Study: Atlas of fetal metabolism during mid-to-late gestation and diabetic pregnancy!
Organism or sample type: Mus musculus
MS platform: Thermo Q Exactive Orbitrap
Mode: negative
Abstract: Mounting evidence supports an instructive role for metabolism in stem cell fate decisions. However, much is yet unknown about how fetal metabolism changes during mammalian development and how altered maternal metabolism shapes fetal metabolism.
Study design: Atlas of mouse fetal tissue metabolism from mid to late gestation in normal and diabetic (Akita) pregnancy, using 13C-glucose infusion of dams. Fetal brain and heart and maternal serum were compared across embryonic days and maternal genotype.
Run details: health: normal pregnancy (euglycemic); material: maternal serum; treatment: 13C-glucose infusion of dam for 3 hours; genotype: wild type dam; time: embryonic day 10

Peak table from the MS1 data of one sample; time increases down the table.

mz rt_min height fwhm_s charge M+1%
245.9765 21.60 1.3e4 271 - -
94.9669 21.60 1.0e4 85 - -
182.9553 21.66 6.8e4 114 - -
182.9454 21.66 2.8e4 18 - -
182.9388 21.72 3.4e4 22 - -
182.9796 21.72 2.8e4 21 - -
288.0693 21.72 1.4e4 273 - -
125.0229 21.72 1.0e4 318 - -
182.8977 21.78 7.5e4 25 - -
182.9876 21.84 8.1e4 72 - -
76.9898 21.84 1.4e4 283 - -
94.9690 21.90 1.5e4 127 - -
182.9302 21.96 4.0e4 53 - -
328.8867 21.96 2.1e4 244 - -
208.9524 21.96 1.2e4 241 - -
134.9595 22.01 6.1e4 287 - -
176.9345 22.01 3.6e4 172 - -
312.9088 22.01 1.8e4 216 - -
182.9382 22.07 5.8e4 21 - -
184.8944 22.07 2.1e4 17 - -
388.8523 22.07 1.9e4 298 - -
370.8917 22.07 1.6e4 209 - -
192.9182 22.07 1.2e4 241 - -
447.9943 22.07 9.9e3 279 - -
168.9597 22.13 5.6e4 233 - -
174.9730 22.13 1.1e4 244 - -
154.9582 22.19 7.3e4 269 - -
134.9840 22.19 6.6e4 284 - -
272.9287 22.19 1.1e4 241 - -
117.0392 22.19 9.9e3 244 - -
250.9467 22.25 3.0e5 275 - -
152.9820 22.25 3.1e4 241 - -
183.0277 22.31 7.6e4 56 - -
372.9133 22.31 1.2e4 278 - -
292.9153 22.36 2.4e4 223 - -
234.9315 22.36 2.1e4 275 - -
272.9155 22.36 1.9e4 158 - -
290.0157 22.36 1.4e4 233 - -
350.8932 22.36 1.4e4 201 - -
114.9500 22.42 5.5e4 222 - -
182.9461 22.42 2.2e4 20 - -
148.9603 22.48 4.2e4 201 - -
240.0213 22.48 1.2e4 125 - -
90.9698 22.53 2.7e5 298 - -
74.9923 22.53 7.2e4 132 - -
164.9380 22.53 1.2e4 219 - -
75.9931 22.59 1.2e4 269 - -
243.9795 22.65 3.6e4 349 - -
188.9531 22.65 2.8e4 215 - -
132.9827 22.65 2.5e4 179 - -
190.9174 22.65 2.5e4 215 - -
214.9325 22.65 2.2e4 212 - -
174.9398 22.65 1.3e4 187 - -
168.9474 22.65 1.2e4 229 - -
152.9697 22.65 1.1e4 233 - -
156.9416 22.70 2.4e5 273 - -
140.9640 22.70 1.3e5 276 - -
222.9139 22.70 1.2e5 273 - -
180.9568 22.70 9.1e4 276 - -
246.9288 22.70 5.4e4 287 - -
262.9067 22.70 3.4e4 240 - -
256.8898 22.70 3.1e4 226 - -
125.0341 22.70 2.6e4 90 - -
83.0235 22.70 2.5e4 90 - -
158.9745 22.70 2.4e4 265 - -
268.0702 22.70 2.3e4 225 - -
112.9344 22.70 2.1e4 175 - -
142.9616 22.70 2.0e4 280 - -
172.9752 22.70 1.9e4 212 - -
150.9365 22.70 1.9e4 215 - -
113.0341 22.70 1.7e4 160 - -
238.9475 22.70 1.5e4 219 - -
284.0476 22.70 1.2e4 168 - -
99.0184 22.70 1.1e4 165 - -
122.9660 22.76 2.0e5 127 - -
106.0395 22.76 6.9e4 27 - -
109.0391 22.76 4.8e4 93 - -
136.0500 22.76 2.7e4 55 - -
148.0501 22.76 2.1e4 17 - -
121.0391 22.76 1.8e4 199 - -
122.0344 22.76 1.8e4 38 - -
305.9933 22.76 1.7e4 190 - -
134.0344 22.76 1.7e4 10 - -
132.0551 22.76 1.4e4 27 - -
166.0603 22.76 1.4e4 156 - -
163.0605 22.76 1.3e4 90 - -
110.0344 22.76 1.3e4 48 - -
97.0391 22.76 1.3e4 167 - -
95.0235 22.76 1.1e4 122 - -
124.0501 22.76 1.1e4 83 - -
100.9840 22.82 4.0e5 30 - -
182.9547 22.82 8.1e4 114 - -
182.8961 22.82 7.9e4 37 - -
179.0546 22.82 7.5e4 184 - -
184.9863 22.82 3.0e4 30 - -
377.9813 22.82 1.6e4 37 - -
325.1829 22.87 1.9e5 23 1 19
235.1202 22.87 1.4e5 16 - -
292.1908 22.87 7.6e4 20 - -
182.9301 22.87 5.0e4 44 - -
